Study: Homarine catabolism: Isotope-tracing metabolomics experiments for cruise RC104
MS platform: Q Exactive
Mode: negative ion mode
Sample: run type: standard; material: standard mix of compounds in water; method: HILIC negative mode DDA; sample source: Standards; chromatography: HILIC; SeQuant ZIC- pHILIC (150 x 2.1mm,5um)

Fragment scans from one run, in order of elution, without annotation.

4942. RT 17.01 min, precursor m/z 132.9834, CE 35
m/z | height
132.9834 | 100
106.0399 | 1
93.0003 | 2
91.0289 | 1
74.9926 | 9
65.0133 | 1

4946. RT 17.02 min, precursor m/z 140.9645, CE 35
m/z | height
140.9645 | 2
114.0086 | 1
75.9933 | 2
74.9926 | 100
63.9613 | 4

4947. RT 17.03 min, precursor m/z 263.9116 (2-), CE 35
m/z | height
281.9209 | 13
272.4167 | 12
263.9116 | 25
260.4275 | 8
259.9264 | 41
259.4283 | 16
251.4222 | 39
250.9225 | 77
250.9102 | 14
250.4123 | 10
246.9370 | 16
238.4328 | 36
237.9323 | 100
233.9476 | 9
229.4274 | 15
228.9271 | 22
225.4430 | 19
224.9426 | 100
224.4552 | 9
217.2038 | 43
216.4381 | 18
215.9375 | 59
203.4481 | 11
202.9472 | 21
178.0499 | 11
74.9925 | 14
74.9187 | 7
74.8638 | 9

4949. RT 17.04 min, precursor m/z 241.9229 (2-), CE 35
m/z | height
458.5002 | 12
428.1685 | 15
331.9384 | 12
330.9346 | 15
318.3336 | 13
259.9836 | 12
255.4251 | 14
254.9282 | 24
250.9397 | 29
241.9231 | 77
229.4337 | 49
228.9445 | 29
228.9336 | 100
228.4446 | 15
225.2706 | 13
219.1710 | 65
216.4442 | 19
215.9437 | 45
205.4181 | 17
202.9538 | 36
195.9475 | 22
160.1251 | 12
136.1097 | 14
85.0285 | 13
75.9935 | 19
74.9926 | 91
68.8706 | 14
63.4132 | 19

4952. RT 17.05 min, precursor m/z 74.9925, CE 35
m/z | height
74.9926 | 100

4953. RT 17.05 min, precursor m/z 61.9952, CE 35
m/z | height
61.9952 | 38
61.9872 | 100

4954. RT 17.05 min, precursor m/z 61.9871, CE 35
m/z | height
61.9952 | 38
61.9872 | 100
60.9919 | 1

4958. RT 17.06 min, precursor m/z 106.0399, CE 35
m/z | height
106.0400 | 100
91.0926 | 1
82.8757 | 1
79.0959 | 1
65.0133 | 15
64.0181 | 11
62.0935 | 1

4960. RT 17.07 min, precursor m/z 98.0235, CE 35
m/z | height
98.0236 | 100
70.0286 | 2
66.0085 | 2
56.0275 | 2
51.9430 | 2

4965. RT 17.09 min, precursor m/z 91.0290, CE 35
m/z | height
91.0290 | 100
74.9896 | 66
73.9891 | 4
65.0133 | 4
50.0025 | 20

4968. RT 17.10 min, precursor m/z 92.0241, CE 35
m/z | height
92.0242 | 68
79.9691 | 2
75.9891 | 3
65.0133 | 100
50.9029 | 2
50.0024 | 6

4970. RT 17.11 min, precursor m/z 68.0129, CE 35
m/z | height
68.0130 | 100
65.9974 | 3
50.0024 | 38

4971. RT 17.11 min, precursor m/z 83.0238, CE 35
m/z | height
83.0239 | 100
65.0133 | 1
56.0004 | 1

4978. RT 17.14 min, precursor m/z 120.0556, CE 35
m/z | height
120.0557 | 100
105.0321 | 2
94.9920 | 7
93.0083 | 2
79.0289 | 4
65.9973 | 1
65.0133 | 3

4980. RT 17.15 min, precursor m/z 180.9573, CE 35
m/z | height
180.9576 | 4
158.9754 | 17
140.9648 | 46
74.9927 | 100
73.9032 | 3
65.9859 | 2
61.8850 | 2

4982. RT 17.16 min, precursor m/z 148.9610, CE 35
m/z | height
148.9610 | 100
122.0352 | 1
106.0400 | 2
90.9702 | 1
75.9935 | 1
74.9926 | 59
65.0133 | 1

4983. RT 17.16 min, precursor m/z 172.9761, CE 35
m/z | height
172.9761 | 88
154.9588 | 15
154.9467 | 9
146.0714 | 2
146.0352 | 8
136.9596 | 1
133.9841 | 3
133.0284 | 1
132.9833 | 100
132.0556 | 11
131.0354 | 3
130.9141 | 1
130.0399 | 2
119.0241 | 5
111.0078 | 1
106.0398 | 4
105.0446 | 2
91.0288 | 3
90.9702 | 12
85.0282 | 3
81.0446 | 3
74.9926 | 47
67.0289 | 2
65.9972 | 1
65.0133 | 5

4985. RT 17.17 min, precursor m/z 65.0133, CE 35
m/z | height
65.0133 | 100
64.9690 | 1
64.0055 | 3

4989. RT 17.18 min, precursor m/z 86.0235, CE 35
m/z | height
86.0236 | 100
82.8136 | 7
81.6363 | 6
81.6088 | 7
81.5149 | 7
78.8281 | 7
72.3672 | 6
72.1868 | 7
71.5545 | 6
68.6028 | 10
65.7529 | 7
65.1046 | 7
64.5003 | 7

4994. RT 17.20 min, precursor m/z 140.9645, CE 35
m/z | height
140.9648 | 2
75.9934 | 2
74.9926 | 100
63.9612 | 4

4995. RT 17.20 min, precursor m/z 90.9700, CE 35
m/z | height
90.9702 | 100
74.9896 | 10
68.9577 | 1
68.9103 | 1
67.9101 | 1
66.0993 | 1
61.0435 | 1
60.9874 | 1
60.9634 | 1
59.9662 | 1
50.0025 | 3

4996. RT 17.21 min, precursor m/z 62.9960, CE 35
m/z | height
62.9962 | 100

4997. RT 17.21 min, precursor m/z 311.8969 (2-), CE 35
m/z | height
568.0949 | 12
320.9053 | 21
307.9127 | 27
306.4716 | 13
299.3961 | 16
298.9128 | 12
298.8962 | 22
294.9241 | 34
286.4176 | 28
285.9187 | 72
285.4190 | 30
282.4236 | 12
276.9131 | 20
273.4285 | 24
272.9289 | 95
272.4292 | 40
263.9240 | 30
251.4337 | 45
250.9331 | 100
250.4342 | 65
246.9487 | 13
238.4432 | 15
237.9431 | 81
237.4441 | 36
224.9551 | 16
224.4543 | 18
219.1354 | 40
74.9327 | 12

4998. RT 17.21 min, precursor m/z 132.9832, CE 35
m/z | height
132.9833 | 100
106.0399 | 1
93.0002 | 2
91.0289 | 1
74.9926 | 9
65.0132 | 1

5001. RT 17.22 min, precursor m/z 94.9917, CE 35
m/z | height
94.9918 | 21
76.9688 | 100

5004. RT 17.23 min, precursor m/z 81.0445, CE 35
m/z | height
81.0446 | 100
65.0133 | 17
64.0181 | 4

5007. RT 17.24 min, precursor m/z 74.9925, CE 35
m/z | height
74.9926 | 100

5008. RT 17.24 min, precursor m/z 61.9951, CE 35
m/z | height
61.9952 | 39
61.9872 | 100
60.9919 | 1

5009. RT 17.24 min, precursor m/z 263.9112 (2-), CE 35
m/z | height
328.2790 | 8
281.9219 | 11
272.9172 | 11
272.6557 | 9
263.9124 | 38
260.4276 | 15
259.9270 | 43
259.4283 | 32
251.4228 | 39
250.9223 | 97
250.9102 | 26
246.9373 | 16
238.4329 | 37
237.9324 | 100
237.9204 | 17
237.4328 | 12
229.4275 | 11
228.9268 | 43
225.4540 | 10
225.4432 | 32
224.9534 | 17
224.9424 | 100
224.4545 | 16
216.4382 | 20
215.9370 | 75
202.9475 | 26
74.9927 | 11
60.9919 | 10

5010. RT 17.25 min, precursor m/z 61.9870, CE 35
m/z | height
61.9952 | 39
61.9872 | 100
60.9919 | 1

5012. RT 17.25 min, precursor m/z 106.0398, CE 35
m/z | height
106.0399 | 100
79.0633 | 1
65.0133 | 16
64.0181 | 12
58.9386 | 1

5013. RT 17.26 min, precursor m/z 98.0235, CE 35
m/z | height
98.0236 | 100
85.0435 | 2
70.0285 | 4
51.9625 | 2

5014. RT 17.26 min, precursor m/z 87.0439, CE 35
m/z | height
87.0439 | 100
81.5803 | 3
74.7104 | 3
74.6493 | 4
74.6395 | 4
69.5068 | 3
68.5670 | 3
68.5000 | 3
68.4395 | 3
65.6786 | 3
51.3437 | 3

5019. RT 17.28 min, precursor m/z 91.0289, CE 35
m/z | height
91.0290 | 100
74.9895 | 68
74.9146 | 4
64.0180 | 4
60.9503 | 3
59.9661 | 6
50.0024 | 30

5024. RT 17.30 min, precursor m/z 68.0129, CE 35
m/z | height
68.0130 | 100
65.9973 | 3
50.0024 | 34

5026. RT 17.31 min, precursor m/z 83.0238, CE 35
m/z | height
83.0239 | 100
65.0133 | 1

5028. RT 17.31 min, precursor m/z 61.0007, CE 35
m/z | height
60.9919 | 100

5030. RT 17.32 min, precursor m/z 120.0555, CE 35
m/z | height
120.0556 | 100
108.8599 | 2
101.1115 | 2
94.9919 | 7
93.0334 | 1
93.0083 | 2
90.9890 | 1
79.0289 | 4
65.9973 | 2
65.0133 | 4
62.0486 | 1

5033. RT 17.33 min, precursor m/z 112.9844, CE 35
m/z | height
112.9847 | 2
94.0927 | 1
76.0076 | 1
71.0240 | 3
70.0805 | 1
68.9946 | 100
58.0287 | 1

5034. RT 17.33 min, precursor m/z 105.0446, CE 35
m/z | height
105.0447 | 100
83.0320 | 2
78.0337 | 2
76.9902 | 3
65.0133 | 6
64.0181 | 29
59.9952 | 2

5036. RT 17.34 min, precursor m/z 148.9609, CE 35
m/z | height
148.9610 | 100
106.0399 | 2
90.9702 | 1
75.9934 | 2
74.9926 | 57
65.0133 | 1

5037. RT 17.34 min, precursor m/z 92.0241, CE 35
m/z | height
92.0242 | 66
72.9987 | 1
65.0133 | 100
64.0181 | 2
64.0055 | 2
51.0057 | 2
50.0024 | 6

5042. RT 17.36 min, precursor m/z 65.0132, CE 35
m/z | height
65.0133 | 100
64.9691 | 1
64.0055 | 3

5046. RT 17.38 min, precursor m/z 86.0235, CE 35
m/z | height
86.0236 | 100
79.7526 | 7
78.3297 | 7
69.1169 | 7
68.6410 | 10
68.1819 | 8
65.9746 | 8
60.8187 | 8

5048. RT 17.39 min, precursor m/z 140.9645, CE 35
m/z | height
140.9648 | 2
75.9934 | 1
74.9926 | 100
63.9613 | 3

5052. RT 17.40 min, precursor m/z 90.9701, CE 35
m/z | height
90.9702 | 100
74.9895 | 9
68.0235 | 1
64.0181 | 1
59.9660 | 1
53.9132 | 1
50.0024 | 3

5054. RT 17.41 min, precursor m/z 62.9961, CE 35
m/z | height
62.9962 | 100

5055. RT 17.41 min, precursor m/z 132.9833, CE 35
m/z | height
132.9833 | 100
106.0398 | 1
93.0002 | 2
91.0290 | 1
82.0398 | 1
74.9926 | 9
67.0289 | 1
65.0133 | 1

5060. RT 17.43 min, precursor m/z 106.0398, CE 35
m/z | height
106.0399 | 100
79.0289 | 1
65.0133 | 14
64.0181 | 11
59.9953 | 1

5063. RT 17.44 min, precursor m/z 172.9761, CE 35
m/z | height
172.9761 | 94
154.9590 | 16
154.9469 | 9
146.0715 | 3
146.0352 | 8
145.0510 | 1
133.9840 | 2
132.9833 | 100
132.0558 | 11
131.0352 | 4
130.0398 | 2
119.0238 | 4
106.0398 | 4
105.0446 | 2
104.0239 | 1
91.0289 | 6
90.9701 | 12
89.0133 | 1
85.0283 | 3
81.0446 | 3
74.9926 | 48
67.0289 | 3
65.9973 | 1
65.0176 | 1
65.0133 | 5
54.0039 | 1

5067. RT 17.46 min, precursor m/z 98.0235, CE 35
m/z | height
98.0236 | 100
78.0354 | 2
